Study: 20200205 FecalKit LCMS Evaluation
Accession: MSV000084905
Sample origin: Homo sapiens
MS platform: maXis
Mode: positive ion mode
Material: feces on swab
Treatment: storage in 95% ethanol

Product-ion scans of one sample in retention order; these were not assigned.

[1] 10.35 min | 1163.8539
data:
- [211.075, 17]
- [245.208, 18]
- [397.266, 103]
- [415.265, 33]
- [641.447, 17]
- [771.548, 119]
- [772.568, 49]
- [773.571, 35]
- [789.567, 92]
- [790.574, 22]
- [791.571, 22]
- [852.571, 19]
- [885.073, 16]
- [1012.643, 16]
- [1099.047, 17]
- [1124.977, 16]
- [1143.896, 18]
- [1163.851, 999]

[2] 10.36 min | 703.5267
data:
- [80.916, 20]
- [123.015, 15]
- [329.236, 16]
- [419.249, 96]
- [420.247, 31]
- [632.463, 22]
- [633.477, 30]
- [634.478, 31]
- [635.493, 39]
- [699.502, 16]
- [699.983, 16]
- [700.490, 31]
- [700.553, 30]
- [701.368, 25]
- [701.420, 24]
- [701.457, 18]
- [701.567, 36]
- [703.527, 999]

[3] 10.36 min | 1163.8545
data:
- [295.150, 18]
- [344.857, 14]
- [361.114, 17]
- [397.267, 154]
- [398.274, 26]
- [415.281, 58]
- [682.676, 20]
- [742.547, 14]
- [771.552, 134]
- [772.555, 80]
- [773.566, 33]
- [789.565, 29]
- [790.574, 27]
- [867.602, 16]
- [960.655, 15]
- [993.880, 20]
- [1145.817, 17]
- [1163.852, 999]

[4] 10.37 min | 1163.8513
data:
- [229.141, 11]
- [301.144, 8]
- [321.163, 10]
- [397.262, 44]
- [398.264, 39]
- [399.271, 7]
- [415.284, 13]
- [771.555, 64]
- [772.569, 42]
- [773.574, 8]
- [789.562, 24]
- [790.578, 16]
- [802.874, 7]
- [806.279, 10]
- [886.577, 9]
- [892.295, 12]
- [957.910, 8]
- [1163.855, 999]

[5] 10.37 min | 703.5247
data:
- [123.017, 28]
- [201.150, 31]
- [248.151, 26]
- [329.231, 32]
- [419.247, 128]
- [632.434, 27]
- [632.479, 34]
- [633.490, 107]
- [634.481, 53]
- [635.452, 42]
- [635.506, 62]
- [693.734, 36]
- [700.204, 53]
- [701.318, 41]
- [701.445, 49]
- [701.513, 39]
- [701.630, 25]
- [703.529, 999]

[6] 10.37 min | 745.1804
data:
- [90.951, 69]
- [325.198, 79]
- [460.271, 158]
- [461.274, 73]
- [633.477, 72]
- [677.406, 62]
- [703.537, 205]
- [704.521, 164]
- [705.533, 56]
- [741.466, 59]
- [742.543, 392]
- [742.671, 53]
- [742.751, 55]
- [743.485, 54]
- [743.544, 244]
- [743.598, 74]
- [743.665, 53]
- [745.178, 999]

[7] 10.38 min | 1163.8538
data:
- [250.177, 6]
- [397.263, 92]
- [398.267, 33]
- [415.280, 18]
- [416.268, 6]
- [508.205, 8]
- [714.544, 6]
- [753.581, 6]
- [771.556, 88]
- [772.563, 46]
- [773.579, 8]
- [789.566, 43]
- [790.565, 32]
- [791.577, 6]
- [802.757, 7]
- [1142.883, 6]
- [1161.904, 7]
- [1163.853, 999]

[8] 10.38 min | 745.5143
data:
- [148.957, 69]
- [169.029, 63]
- [181.061, 56]
- [237.097, 76]
- [317.185, 56]
- [460.278, 173]
- [467.295, 88]
- [683.504, 59]
- [701.028, 67]
- [703.529, 115]
- [725.443, 55]
- [737.507, 62]
- [742.547, 288]
- [742.694, 58]
- [743.356, 101]
- [743.542, 240]
- [743.734, 76]
- [745.515, 999]

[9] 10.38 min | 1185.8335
data:
- [193.068, 48]
- [293.136, 26]
- [419.249, 102]
- [420.268, 42]
- [437.256, 69]
- [541.429, 34]
- [742.523, 27]
- [811.557, 132]
- [812.552, 71]
- [813.553, 42]
- [814.545, 26]
- [840.032, 44]
- [849.575, 31]
- [852.267, 43]
- [895.794, 30]
- [917.901, 41]
- [1184.182, 27]
- [1185.831, 999]

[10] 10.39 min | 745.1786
data:
- [157.102, 87]
- [255.142, 48]
- [439.186, 55]
- [441.224, 45]
- [460.270, 85]
- [464.360, 46]
- [684.555, 50]
- [703.520, 60]
- [725.491, 46]
- [741.457, 59]
- [741.536, 64]
- [741.586, 88]
- [742.544, 211]
- [743.254, 45]
- [743.436, 52]
- [743.483, 87]
- [743.538, 219]
- [745.179, 999]

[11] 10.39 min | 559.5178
data:
- [101.044, 43]
- [122.070, 93]
- [149.032, 41]
- [197.920, 40]
- [211.081, 41]
- [277.067, 42]
- [294.271, 61]
- [305.221, 53]
- [426.215, 44]
- [477.211, 59]
- [494.241, 41]
- [497.353, 52]
- [499.221, 62]
- [503.300, 46]
- [557.292, 149]
- [557.409, 43]
- [557.494, 76]
- [559.516, 999]

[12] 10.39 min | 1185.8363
data:
- [221.061, 25]
- [311.136, 35]
- [419.243, 171]
- [437.258, 100]
- [490.135, 24]
- [552.126, 36]
- [771.579, 31]
- [806.788, 33]
- [811.556, 68]
- [812.547, 86]
- [813.547, 37]
- [842.128, 25]
- [917.847, 32]
- [947.642, 29]
- [996.297, 33]
- [1106.779, 26]
- [1166.948, 40]
- [1185.835, 999]

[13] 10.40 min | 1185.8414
data:
- [226.926, 23]
- [251.117, 23]
- [315.099, 22]
- [357.267, 18]
- [419.248, 212]
- [420.242, 40]
- [420.275, 19]
- [437.254, 63]
- [438.266, 32]
- [795.783, 26]
- [806.519, 18]
- [811.547, 154]
- [812.547, 95]
- [813.552, 37]
- [981.686, 23]
- [1112.663, 22]
- [1184.258, 23]
- [1185.835, 999]

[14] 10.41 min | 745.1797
data:
- [117.064, 41]
- [197.030, 41]
- [198.065, 39]
- [269.125, 50]
- [325.199, 78]
- [460.276, 118]
- [463.360, 51]
- [467.299, 40]
- [646.851, 55]
- [648.410, 45]
- [672.115, 39]
- [701.528, 38]
- [741.369, 42]
- [742.537, 144]
- [743.422, 61]
- [743.481, 57]
- [743.565, 82]
- [745.180, 999]

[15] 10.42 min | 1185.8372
data:
- [237.131, 14]
- [366.952, 15]
- [419.246, 283]
- [420.246, 26]
- [421.251, 13]
- [437.250, 48]
- [437.355, 16]
- [438.264, 18]
- [467.257, 15]
- [793.536, 26]
- [811.542, 120]
- [812.562, 71]
- [812.630, 14]
- [813.562, 30]
- [1181.846, 17]
- [1183.833, 20]
- [1183.974, 15]
- [1185.837, 999]

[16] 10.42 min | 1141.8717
data:
- [149.106, 30]
- [229.178, 36]
- [247.151, 39]
- [321.246, 49]
- [339.256, 32]
- [340.265, 35]
- [357.269, 999]
- [358.274, 298]
- [359.273, 62]
- [713.559, 62]
- [714.549, 43]
- [715.553, 37]
- [732.563, 40]
- [1141.871, 141]

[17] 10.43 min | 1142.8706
data:
- [215.161, 66]
- [247.152, 43]
- [261.171, 34]
- [263.187, 43]
- [339.255, 93]
- [355.255, 40]
- [357.269, 999]
- [358.272, 239]
- [375.282, 56]
- [713.548, 55]
- [731.572, 59]
- [749.573, 36]
- [1123.849, 34]
- [1142.879, 215]

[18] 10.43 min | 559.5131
data:
- [151.056, 45]
- [180.834, 43]
- [181.063, 67]
- [181.098, 51]
- [188.107, 43]
- [195.080, 48]
- [234.107, 44]
- [253.118, 51]
- [265.123, 51]
- [293.124, 44]
- [294.271, 106]
- [345.150, 44]
- [359.085, 57]
- [421.370, 43]
- [556.298, 71]
- [557.238, 71]
- [557.293, 158]
- [559.516, 999]

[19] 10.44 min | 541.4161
data:
- [147.016, 203]
- [149.111, 71]
- [175.130, 64]
- [237.108, 53]
- [253.134, 55]
- [262.064, 53]
- [277.244, 63]
- [279.127, 53]
- [283.112, 58]
- [325.278, 66]
- [347.234, 70]
- [365.225, 53]
- [465.274, 65]
- [521.499, 87]
- [538.306, 60]
- [539.272, 126]
- [539.389, 78]
- [541.421, 999]

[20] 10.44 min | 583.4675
data:
- [135.056, 55]
- [181.062, 79]
- [252.227, 58]
- [253.133, 59]
- [265.088, 64]
- [286.973, 59]
- [293.136, 83]
- [299.258, 64]
- [309.056, 55]
- [527.249, 56]
- [541.417, 122]
- [568.517, 67]
- [580.320, 205]
- [581.255, 98]
- [581.299, 238]
- [581.343, 185]
- [581.506, 204]
- [583.463, 999]

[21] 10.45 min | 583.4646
data:
- [122.053, 44]
- [179.086, 42]
- [200.060, 51]
- [211.087, 52]
- [226.941, 68]
- [237.088, 60]
- [280.195, 51]
- [311.280, 67]
- [320.141, 45]
- [338.150, 43]
- [341.188, 45]
- [395.195, 48]
- [541.418, 71]
- [580.248, 43]
- [581.287, 161]
- [581.355, 127]
- [581.514, 80]
- [583.466, 999]

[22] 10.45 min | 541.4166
data:
- [109.074, 78]
- [123.015, 87]
- [147.019, 440]
- [148.015, 63]
- [161.033, 82]
- [183.044, 66]
- [195.078, 70]
- [223.088, 64]
- [293.121, 69]
- [307.145, 73]
- [440.361, 77]
- [475.386, 64]
- [521.481, 114]
- [538.279, 61]
- [538.522, 80]
- [539.276, 299]
- [539.409, 65]
- [541.418, 999]

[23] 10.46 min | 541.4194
data:
- [97.071, 48]
- [147.017, 392]
- [181.066, 54]
- [193.066, 46]
- [195.080, 41]
- [209.058, 35]
- [228.076, 35]
- [297.147, 38]
- [307.168, 38]
- [335.298, 36]
- [339.129, 44]
- [439.359, 57]
- [475.443, 73]
- [538.258, 86]
- [538.571, 41]
- [539.211, 56]
- [539.283, 171]
- [541.419, 999]

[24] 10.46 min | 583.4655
data:
- [123.017, 84]
- [177.075, 32]
- [181.062, 33]
- [193.066, 45]
- [207.076, 38]
- [235.077, 36]
- [237.126, 29]
- [281.132, 47]
- [293.081, 31]
- [295.156, 42]
- [404.981, 29]
- [541.418, 70]
- [580.367, 56]
- [581.293, 94]
- [581.332, 67]
- [581.458, 39]
- [581.674, 33]
- [583.465, 999]

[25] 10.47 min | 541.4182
data:
- [147.016, 413]
- [148.023, 62]
- [169.087, 33]
- [195.077, 39]
- [209.058, 42]
- [225.141, 31]
- [237.091, 31]
- [295.095, 30]
- [365.188, 47]
- [439.351, 31]
- [457.433, 30]
- [475.437, 49]
- [476.442, 41]
- [506.066, 30]
- [521.504, 51]
- [539.277, 118]
- [539.322, 49]
- [541.418, 999]

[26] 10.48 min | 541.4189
data:
- [147.017, 254]
- [148.023, 23]
- [197.059, 28]
- [257.232, 23]
- [283.268, 22]
- [305.129, 20]
- [439.350, 34]
- [475.439, 49]
- [476.444, 46]
- [477.458, 44]
- [503.483, 41]
- [538.248, 21]
- [538.303, 27]
- [539.244, 49]
- [539.279, 94]
- [539.341, 46]
- [539.518, 27]
- [541.420, 999]

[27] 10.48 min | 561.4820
data:
- [109.073, 93]
- [134.010, 93]
- [209.061, 98]
- [263.114, 165]
- [275.150, 151]
- [294.158, 105]
- [294.267, 271]
- [323.137, 98]
- [331.096, 107]
- [546.853, 118]
- [558.422, 98]
- [559.256, 162]
- [559.296, 187]
- [559.362, 111]
- [559.398, 136]
- [559.442, 147]
- [559.515, 510]
- [561.484, 999]

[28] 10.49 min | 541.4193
data:
- [90.947, 29]
- [95.057, 67]
- [147.016, 301]
- [148.021, 22]
- [161.109, 23]
- [181.072, 23]
- [236.118, 25]
- [237.093, 43]
- [295.139, 22]
- [475.442, 94]
- [476.451, 53]
- [503.477, 19]
- [538.264, 22]
- [538.613, 21]
- [539.226, 31]
- [539.276, 108]
- [539.315, 57]
- [541.420, 999]

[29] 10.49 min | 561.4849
data:
- [123.019, 45]
- [165.069, 44]
- [267.109, 46]
- [282.269, 45]
- [294.258, 56]
- [295.270, 41]
- [298.330, 44]
- [303.250, 50]
- [307.152, 41]
- [313.178, 61]
- [363.179, 43]
- [518.988, 51]
- [519.264, 42]
- [559.133, 154]
- [559.295, 68]
- [559.397, 117]
- [559.513, 270]
- [561.483, 999]

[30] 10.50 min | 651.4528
data:
- [90.946, 48]
- [165.030, 45]
- [181.063, 85]
- [243.115, 69]
- [277.184, 58]
- [305.184, 47]
- [334.234, 54]
- [403.271, 86]
- [519.364, 71]
- [583.465, 999]
- [584.472, 326]
- [585.469, 177]
- [593.286, 48]
- [604.080, 58]
- [648.337, 45]
- [648.482, 69]
- [649.307, 60]
- [649.509, 63]

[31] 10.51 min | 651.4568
data:
- [187.020, 35]
- [265.210, 35]
- [301.202, 31]
- [309.163, 37]
- [353.225, 30]
- [409.214, 41]
- [418.144, 32]
- [425.203, 32]
- [583.467, 999]
- [584.470, 357]
- [585.474, 125]
- [606.512, 34]
- [648.474, 52]
- [649.347, 84]
- [649.393, 42]
- [649.444, 62]
- [649.643, 53]
- [651.452, 199]

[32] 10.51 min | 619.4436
data:
- [80.917, 306]
- [82.915, 112]
- [124.994, 147]
- [175.953, 118]
- [193.063, 113]
- [227.914, 186]
- [229.908, 165]
- [267.920, 139]
- [307.939, 102]
- [333.165, 118]
- [540.005, 386]
- [559.020, 99]
- [561.478, 129]
- [581.522, 212]
- [582.521, 94]
- [583.467, 999]
- [584.471, 632]
- [617.352, 221]
